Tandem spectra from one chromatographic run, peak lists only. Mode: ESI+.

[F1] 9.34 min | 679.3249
337.104 49
338.107 12
365.136 100
366.138 16
367.142 4
677.453 3
677.604 3

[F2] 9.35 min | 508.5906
107.965 26
125.095 25
151.117 25
193.161 26
248.861 24
256.263 60
257.262 22
265.209 21
265.277 22
268.261 22
271.249 20
281.246 21
284.296 100
285.300 19
286.304 21
295.699 22
320.263 21
327.253 23
337.103 42
341.123 24
344.274 21
365.135 22
366.148 24
368.393 26
408.767 31
493.481 24

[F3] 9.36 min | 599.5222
107.050 5
107.969 5
109.100 5
126.057 6
131.089 6
137.026 6
139.108 5
143.106 5
149.049 6
155.125 5
158.111 6
167.110 5
183.112 6
183.217 7
184.112 6
211.151 5
247.254 5
252.201 5
253.210 6
255.235 5
257.271 5
259.095 5
262.119 6
264.190 5
278.185 8
292.119 5
295.189 12
295.263 5
311.267 5
365.138 14
411.363 100
412.359 22
413.375 12
441.320 5
484.328 6
563.478 5

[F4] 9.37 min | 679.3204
255.230 5
283.262 5
337.104 64
338.105 10
339.108 3
365.135 100
366.139 23
676.623 3

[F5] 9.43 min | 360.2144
105.033 33
107.971 4
163.075 100
164.078 13

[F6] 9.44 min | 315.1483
105.036 14
107.042 9
149.060 100
150.060 23
200.971 8
233.071 6
253.183 8
272.229 7
279.197 5
297.215 7
312.384 8
313.376 7

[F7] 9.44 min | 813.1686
115.112 16
117.090 10
173.153 26
174.156 6
175.133 6
189.150 4
231.198 7
233.176 7
250.201 4
298.739 4
299.726 4
327.771 5
427.307 5
485.349 6
503.353 8
601.455 5
621.400 4
741.305 5
801.611 7
802.107 5
803.570 10
809.611 66
810.115 100
810.617 60
811.122 31
811.627 13

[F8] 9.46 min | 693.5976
115.077 42
117.090 39
139.075 44
175.164 40
215.169 37
223.136 47
283.258 40
327.761 42
337.110 49
349.199 39
377.266 44
381.106 100
382.118 40
456.919 44
605.474 39
643.598 44
685.528 61
686.531 39
687.209 49
687.427 39
690.515 65
690.610 47
691.034 56
691.538 53
693.606 70

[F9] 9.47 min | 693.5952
115.112 42
116.117 21
117.092 31
135.124 21
173.151 36
231.195 30
255.231 28
270.222 22
283.260 31
295.275 31
337.104 22
354.086 24
365.145 26
369.260 22
381.107 42
382.108 22
448.332 22
484.477 21
649.472 20
677.703 20
685.020 49
685.513 100
686.018 22
687.497 22
688.554 22
690.593 30
691.021 23

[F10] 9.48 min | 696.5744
115.110 7
117.087 6
173.152 14
175.128 8
221.192 6
229.152 6
231.198 6
233.179 6
255.241 6
269.716 6
272.197 12
281.241 10
291.211 6
309.278 7
328.769 8
356.789 6
381.108 7
386.306 7
392.241 6
423.840 6
549.254 6
685.019 21
685.518 13
693.529 100
693.971 7
694.032 80
694.534 42
695.032 22

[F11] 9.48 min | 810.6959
115.111 77
117.090 53
147.111 17
166.128 19
173.153 100
175.037 17
175.133 30
213.161 19
233.175 26
267.152 17
269.719 37
270.716 17
283.262 96
284.267 32
307.259 23
405.316 21
414.846 18
481.357 23
487.321 23
552.399 18
659.483 20
801.599 19
804.553 19
805.072 18
807.680 20
808.685 54

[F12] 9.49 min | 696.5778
115.074 4
115.110 6
117.091 5
173.152 7
174.161 3
175.135 4
231.197 5
233.180 3
291.222 3
298.734 4
337.114 5
381.116 5
679.454 5
685.017 8
685.519 8
686.024 3
687.496 5
693.529 100
693.626 3
694.031 65
694.531 45
695.029 13

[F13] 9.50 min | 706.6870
115.110 5
173.153 5
255.230 9
283.261 16
284.235 3
284.263 6
309.276 4
310.282 5
365.136 100
366.140 15
367.142 4
646.453 3
704.512 5

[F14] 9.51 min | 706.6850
185.133 3
214.157 3
233.175 4
255.233 12
269.252 4
281.253 4
283.262 25
284.266 6
305.214 3
339.751 4
347.273 5
365.135 100
366.140 28
367.139 6
402.351 4
703.627 4
703.847 3
704.498 6

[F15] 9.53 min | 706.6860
216.975 3
227.198 5
231.202 4
233.194 4
255.231 15
265.967 3
269.248 5
283.263 29
284.269 10
285.265 3
289.236 4
307.250 4
309.279 4
312.746 3
327.754 4
361.340 4
365.136 100
366.138 25
367.142 15
502.850 4
686.458 3
703.585 5
703.634 4
704.500 3
704.596 3
704.630 4
704.674 3

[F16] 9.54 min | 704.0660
243.098 5
255.235 7
269.248 4
281.249 4
283.262 12
309.279 6
310.281 5
365.136 100
366.140 10
366.194 4
700.493 6
701.210 3
701.512 5
702.500 3

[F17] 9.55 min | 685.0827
115.111 82
117.090 51
173.152 78
231.196 79
232.196 52
233.174 26
243.179 29
269.717 100
270.216 29
289.248 31
293.218 23
298.741 39
300.290 26
327.762 32
328.262 24
337.096 22
339.117 20
365.134 59
366.133 41
367.134 24
405.323 22
417.796 30
679.468 19
681.493 36
681.562 19
682.515 22
682.569 26
683.063 19
683.185 22
683.491 32
683.540 22

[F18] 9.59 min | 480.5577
105.035 42
107.966 36
141.115 91
228.232 40
229.237 38
239.153 43
245.283 42
249.206 49
256.265 34
257.268 43
343.220 36
362.226 55
366.134 38
387.996 36
399.310 47
435.363 100
437.378 45
450.305 57
453.843 43
465.387 25
466.390 43
478.291 36

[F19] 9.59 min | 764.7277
109.105 7
115.074 9
117.088 8
133.105 8
157.124 8
175.135 8
191.141 7
209.977 9
214.161 8
216.185 8
233.170 12
246.252 7
255.234 9
283.263 100
284.270 11
307.256 8
361.231 8
367.268 7
371.254 7
379.951 7
381.945 8
389.276 12
399.906 7
414.316 7
457.931 7
508.053 10
523.342 7
545.421 7
546.388 7
677.140 8
698.498 7
698.987 11
712.504 7
730.685 8
753.247 7
762.651 19

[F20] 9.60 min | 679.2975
283.268 5
337.105 64
338.109 12
365.136 100
366.140 30
367.141 6
676.509 4
677.609 4

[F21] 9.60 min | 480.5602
107.965 19
123.941 17
130.126 15
141.113 100
171.174 15
177.112 16
196.210 17
226.948 29
234.907 22
239.140 15
256.259 21
275.204 18
276.898 15
283.176 18
298.317 15
305.830 19
337.111 27
397.041 20
435.365 21
436.370 24
452.687 15
465.379 15
478.082 16
478.313 20

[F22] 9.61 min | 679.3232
231.198 3
233.177 3
255.231 4
283.267 6
337.104 38
338.111 8
365.135 100
366.138 28
367.146 4
675.991 4
676.601 6
676.984 3
677.599 3

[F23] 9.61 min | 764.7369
115.074 7
116.079 14
117.094 8
123.117 11
133.080 8
133.105 7
141.111 7
207.134 9
208.921 7
231.195 7
237.128 7
239.162 7
255.228 7
259.096 7
283.265 100
284.268 25
286.203 8
286.954 9
309.268 8
311.282 7
311.338 7
323.297 13
327.232 7
329.249 9
336.961 7
337.100 11
366.141 8
377.239 7
389.250 7
397.314 7
422.356 7
481.261 8
518.359 7
713.698 8
760.325 8
762.647 18

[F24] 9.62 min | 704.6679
117.092 3
121.100 4
133.114 3
136.868 3
173.151 3
197.132 4
203.068 3
213.167 4
240.976 3
241.217 4
253.180 4
261.203 3
272.200 3
277.918 3
280.175 3
281.250 5
283.256 3
289.242 6
309.279 9
310.278 4
328.766 4
338.217 3
343.156 5
365.136 100
366.140 19
386.814 3
475.833 3
487.317 4
503.418 3
521.397 3
558.884 3
696.492 3
701.540 3
702.630 6

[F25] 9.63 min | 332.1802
105.034 37
149.060 100
150.062 21
151.067 4
209.121 4
233.036 3
263.114 3
277.173 3

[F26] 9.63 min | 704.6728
97.066 4
99.043 3
109.099 7
121.103 5
123.939 4
163.073 4
173.152 4
175.129 4
181.901 4
213.222 4
222.154 3
231.197 4
255.226 5
269.248 3
281.247 12
285.231 4
298.740 5
309.280 5
311.297 6
327.760 5
332.178 4
335.050 4
343.152 4
365.084 4
365.134 100
365.293 4
366.135 14
402.874 4
426.304 4
430.085 4
526.115 5
663.464 4
670.491 5
700.522 4
701.519 4
702.533 4

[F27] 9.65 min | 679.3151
283.263 7
337.105 44
338.104 10
365.135 100
366.140 36
367.142 3
676.602 3
677.570 3
677.606 3

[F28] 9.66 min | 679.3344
337.104 59
338.110 17
365.136 100
366.139 28
367.140 3

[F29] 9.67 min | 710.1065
117.094 4
309.277 8
310.283 4
315.852 3
365.135 100
366.139 45
367.144 5
707.558 5
708.575 3

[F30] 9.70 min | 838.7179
115.115 89
117.092 40
159.138 40
173.154 100
174.156 72
175.137 85
219.130 45
227.196 70
231.201 49
233.172 51
241.220 40
243.176 51
243.946 98
269.249 77
270.252 53
309.279 45
310.281 100
369.214 57
371.243 74
377.215 43
413.903 43
465.343 43
515.389 40
519.319 40
529.335 40
582.266 40
617.936 43
831.233 45
835.705 38
836.124 43
836.256 47
836.649 40
836.709 87
837.118 36

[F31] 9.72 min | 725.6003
99.084 5
115.110 11
117.091 9
173.153 13
174.151 5
233.177 6
283.261 7
301.236 5
313.203 5
337.108 8
356.785 5
365.129 6
371.248 6
381.115 7
429.283 5
714.038 15
714.539 6
715.052 6
716.510 9
722.049 4
722.552 95
722.644 8
723.051 100
723.552 52
724.060 17

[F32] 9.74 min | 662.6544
141.106 8
141.165 9
148.947 9
174.165 8
204.151 8
213.183 9
227.201 21
228.199 8
233.174 8
234.221 8
246.832 11
253.224 9
255.234 13
262.705 9
269.246 8
282.254 7
283.262 100
284.265 30
285.257 8
289.211 9
298.739 8
302.275 10
309.250 10
309.278 8
311.297 9
323.248 11
328.773 7
337.102 8
383.141 8
415.814 9
441.253 8
463.372 8
464.357 9
612.520 8
645.555 11
660.580 15

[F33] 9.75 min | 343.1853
91.050 6
97.101 5
105.033 28
107.967 5
121.091 5
125.099 6
132.079 5
139.909 4
161.095 5
163.075 100
164.081 23
165.082 5
175.954 4
192.946 8
258.990 4
261.104 4
263.192 4
292.031 5
297.184 5
311.219 5
341.112 4
341.265 4

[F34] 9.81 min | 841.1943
115.115 8
116.113 7
117.092 8
118.091 7
159.140 8
171.096 7
173.153 30
174.155 12
214.158 7
218.915 8
226.953 8
231.192 16
243.951 11
269.256 7
291.222 10
304.965 7
313.197 11
336.848 7
365.139 8
387.267 7
487.320 8
525.828 6
543.417 8
675.459 7
737.511 10
796.580 7
830.610 7
833.023 7
837.908 7
838.398 7
838.637 100
838.901 7
839.003 7
839.138 89
839.223 12
839.637 82

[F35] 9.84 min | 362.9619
105.032 51
106.038 9
129.994 10
145.023 9
158.959 24
163.076 100
164.082 27
165.082 10
166.095 10
218.924 11
226.952 8
243.097 26
261.139 10
323.270 9
344.259 9
361.246 9

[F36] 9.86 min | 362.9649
105.032 24
106.043 8
163.077 100
164.078 40
165.079 7
226.951 33
227.758 9
227.950 9
242.928 9
280.886 8
297.991 9
330.116 12
344.167 14
347.276 12
360.185 8
361.367 9

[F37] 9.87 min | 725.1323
115.112 15
157.118 4
173.155 15
174.153 6
175.128 4
203.161 4
231.190 12
233.171 4
269.721 4
283.261 5
284.271 4
289.130 4
311.217 4
327.762 7
337.100 6
344.890 4
357.283 4
381.110 9
429.280 4
714.027 8
714.545 7
716.048 4
717.027 6
722.549 100
722.819 5
723.053 95
723.194 5
723.554 46
723.629 5

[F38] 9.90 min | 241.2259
95.051 68
105.031 68
106.034 58
123.116 100
124.125 58
130.133 66
140.912 58
161.995 53
163.077 100
163.108 53
178.995 79
194.953 58
197.972 61
198.938 45
210.891 61
221.062 53
237.918 53
239.092 53

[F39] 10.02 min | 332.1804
78.013 4
105.043 23
149.074 100
150.076 16
150.987 3
151.078 3
152.087 5
182.015 4
223.078 5
253.081 4
265.921 4
269.144 4
291.166 4
295.225 4
309.888 4
330.176 4

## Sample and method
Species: Homo sapiens
Acquired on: maXis
Study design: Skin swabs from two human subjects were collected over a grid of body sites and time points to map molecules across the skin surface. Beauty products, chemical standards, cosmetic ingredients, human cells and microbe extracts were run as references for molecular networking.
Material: skin swab
Data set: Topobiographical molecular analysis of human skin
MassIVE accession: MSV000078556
